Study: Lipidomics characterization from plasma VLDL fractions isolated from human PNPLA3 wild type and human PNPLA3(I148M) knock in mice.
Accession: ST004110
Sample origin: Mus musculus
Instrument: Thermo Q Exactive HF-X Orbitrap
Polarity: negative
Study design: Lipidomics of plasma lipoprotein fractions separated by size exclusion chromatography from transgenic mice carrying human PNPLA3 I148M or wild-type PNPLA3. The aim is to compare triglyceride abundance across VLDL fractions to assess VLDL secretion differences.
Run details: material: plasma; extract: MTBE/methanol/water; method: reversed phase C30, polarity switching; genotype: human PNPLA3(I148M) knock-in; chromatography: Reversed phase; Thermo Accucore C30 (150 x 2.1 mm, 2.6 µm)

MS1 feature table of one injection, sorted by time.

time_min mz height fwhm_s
12.40 539.8650 1.1e5 22
12.40 236.9299 9.9e4 9
12.40 485.9583 8.1e4 5
12.40 420.9401 7.8e4 14
12.40 452.9240 7.0e4 5
12.40 473.9401 7.0e4 11
12.41 262.0753 2.1e5 7
12.41 208.0725 1.5e5 12
12.41 296.9821 1.4e5 8
12.41 248.8281 1.1e5 16
12.41 247.7945 8.4e4 21
12.43 568.8924 1.9e5 62
12.43 372.1269 9.4e4 28
12.44 325.1846 7.0e4 5
12.46 830.4972 8.0e4 5
12.47 345.9833 9.2e4 8
12.47 299.9192 8.2e4 42
12.49 550.9455 1.6e5 25
12.49 554.9394 9.3e4 20
12.50 618.8677 2.4e5 29
12.50 241.0949 7.4e4 5
12.50 315.1036 7.3e4 5
12.50 422.9370 6.4e4 8
12.52 206.6402 2.8e5 11
12.52 538.9268 1.8e5 80
12.52 909.5745 1.6e5 9
12.52 552.9429 1.5e5 35
12.52 206.8913 1.5e5 11
12.52 652.8293 1.3e5 36
12.52 206.8971 1.0e5 11
12.52 745.5717 9.9e4 7
12.52 357.1526 9.2e4 35
12.52 311.1691 9.1e4 19
12.52 216.1179 8.2e4 32
12.52 590.8328 8.1e4 19
12.52 548.9486 7.4e4 21
12.53 574.8852 2.3e5 63
12.53 206.6464 1.8e5 10
12.53 455.4117 1.4e5 12
12.53 400.1091 7.4e4 15
12.53 826.1251 6.9e4 7
12.53 434.9808 6.7e4 6
12.53 239.1295 6.3e4 7
12.55 249.0072 2.3e5 8
12.55 766.5403 1.8e5 14
12.55 816.5336 1.4e5 10
12.55 1030.5244 1.3e5 12
12.55 245.9890 8.1e4 12
12.55 383.1189 7.1e4 9
12.55 551.8842 7.0e4 4
12.56 744.5655 2.3e5 6
12.56 956.5208 1.1e5 8
12.56 675.5223 8.7e4 3
12.57 339.9046 1.1e5 14
12.57 638.8136 1.0e5 21
12.57 249.1180 9.4e4 31
12.57 341.1084 7.3e4 21
12.59 584.9067 2.6e5 60
12.59 536.9296 2.0e5 62
12.59 582.9097 1.3e5 36
12.59 243.0604 1.0e5 21
12.60 576.8826 1.0e5 20
12.60 573.8918 6.5e4 7
12.62 606.8495 2.7e5 178
12.62 560.8768 2.4e5 18
12.62 350.8678 1.3e5 13
12.62 540.9241 1.1e5 36
12.62 248.8304 9.7e4 10
12.62 250.1605 7.9e4 11
12.62 212.9109 7.1e4 8
12.62 213.1449 6.8e4 5
12.62 202.9178 6.5e4 5
12.64 920.5661 1.8e5 11
12.64 249.0234 1.5e5 28
12.64 636.8784 7.0e4 17
12.65 248.9494 2.8e5 30
12.65 634.8813 6.8e4 16
12.66 249.9641 1.1e5 11
12.66 632.8835 7.1e4 38
12.66 284.9428 6.5e4 10
12.68 248.9447 2.3e5 16
12.68 649.5538 1.1e5 28
12.68 331.1131 1.1e5 54
12.68 511.4746 8.1e4 19
12.68 200.9191 7.9e4 37
12.69 249.0063 2.8e5 12
12.69 844.9491 1.2e5 52
12.71 527.4674 1.7e5 14
12.71 224.9828 1.5e5 5
12.71 864.5784 1.3e5 16
12.71 499.4363 1.2e5 15
12.71 399.1503 8.9e4 23
12.71 953.5617 8.2e4 13
12.72 218.0781 1.0e5 39
12.72 794.9524 7.5e4 16
12.72 564.8953 7.3e4 10
12.72 469.9458 7.0e4 16
12.74 230.0975 9.5e4 29
12.74 343.1744 8.7e4 9
12.74 555.4990 8.4e4 15
12.74 375.1526 8.1e4 9
12.74 462.8893 8.0e4 11
12.74 521.9164 7.0e4 9
12.74 551.8837 6.9e4 7
12.75 244.1137 2.5e5 30
12.75 792.5333 2.5e5 11
12.75 932.5203 1.9e5 11
12.75 200.8970 1.6e5 11
12.75 802.9724 1.6e5 10
12.75 802.1324 1.4e5 9
12.75 690.9560 1.3e5 16
12.75 236.1056 9.2e4 12
12.75 474.9330 8.4e4 14
12.75 454.9009 7.9e4 12
12.77 200.8910 2.4e5 10
12.77 885.5740 2.0e5 12
12.77 749.5824 1.7e5 7
12.77 770.9622 1.5e5 19
12.77 397.3693 9.3e4 21
12.77 434.9811 8.6e4 10
12.77 422.9371 7.8e4 13
12.78 290.1195 1.4e5 38
12.78 248.7294 1.3e5 12
12.78 916.5432 1.3e5 6
12.78 257.1254 1.1e5 9
12.78 526.8170 8.9e4 20
12.78 424.9343 8.8e4 9
12.78 248.8273 8.4e4 9
12.78 496.8511 7.9e4 10
12.78 860.5219 7.7e4 12
12.78 553.8806 7.3e4 14
12.78 778.6398 6.9e4 9
12.78 495.4791 6.9e4 16
12.78 488.9492 6.8e4 14
12.80 909.5520 2.1e5 7
12.80 249.2141 1.2e5 12
12.80 1007.5328 1.1e5 11
12.80 1000.5078 1.1e5 10
12.80 231.1103 7.7e4 33
12.80 528.8142 6.5e4 10
12.81 460.8921 1.3e5 19
12.81 574.8195 8.9e4 21
12.81 481.4637 8.8e4 26
12.81 436.9785 7.5e4 8
12.81 311.1692 6.8e4 14
12.83 329.1585 9.4e4 52
12.83 852.9644 7.6e4 9
12.83 269.1402 7.5e4 9
12.84 1006.5244 1.7e5 15
12.84 230.0414 6.9e4 19
12.84 246.1213 6.4e4 11
12.85 896.5650 2.1e5 11
12.85 878.5929 1.3e5 13
12.85 301.1154 1.0e5 30
12.85 362.8761 8.9e4 37
12.87 250.1604 8.3e4 30
12.87 540.8347 6.5e4 11
12.89 225.8970 1.8e5 6
12.89 303.9142 1.1e5 15
12.89 249.9636 1.0e5 4
12.89 285.9093 7.9e4 8
12.89 327.0930 6.6e4 7
12.89 202.9179 6.5e4 17
12.90 831.5877 1.6e5 11
12.91 834.5678 1.2e5 10
12.91 236.9297 1.0e5 23
12.91 897.5690 8.0e4 14
12.93 248.9413 2.8e5 6
12.93 231.0485 8.0e4 7
12.93 350.8674 8.0e4 16
12.93 262.9896 7.9e4 13
12.93 638.8135 7.3e4 32
12.95 608.8467 1.9e5 45
12.95 249.9638 1.5e5 5
12.95 357.0647 1.4e5 14
12.95 314.1092 8.5e4 21
12.95 238.0079 8.3e4 19
12.95 245.9890 7.9e4 12
12.95 294.9539 7.4e4 10
12.96 413.0908 1.0e5 17
12.96 353.9552 8.6e4 8
12.96 212.9649 6.9e4 18
12.98 310.9313 1.3e5 18
12.98 719.5878 9.6e4 14
12.98 554.9393 7.7e4 15
12.98 587.9065 7.3e4 14
12.99 331.9733 1.0e5 15
13.01 384.9360 2.2e5 10
13.01 452.9236 7.6e4 12
13.01 428.1019 6.9e4 8
13.01 514.8935 6.6e4 7
13.02 280.9402 2.0e5 9
13.02 224.9816 1.4e5 24
13.02 838.9489 9.2e4 16
13.02 735.5830 8.9e4 14
13.04 378.9189 1.3e5 15
13.04 616.8703 1.1e5 34
13.04 212.9106 1.1e5 13
13.04 249.0142 9.5e4 7
13.04 634.8812 9.4e4 13
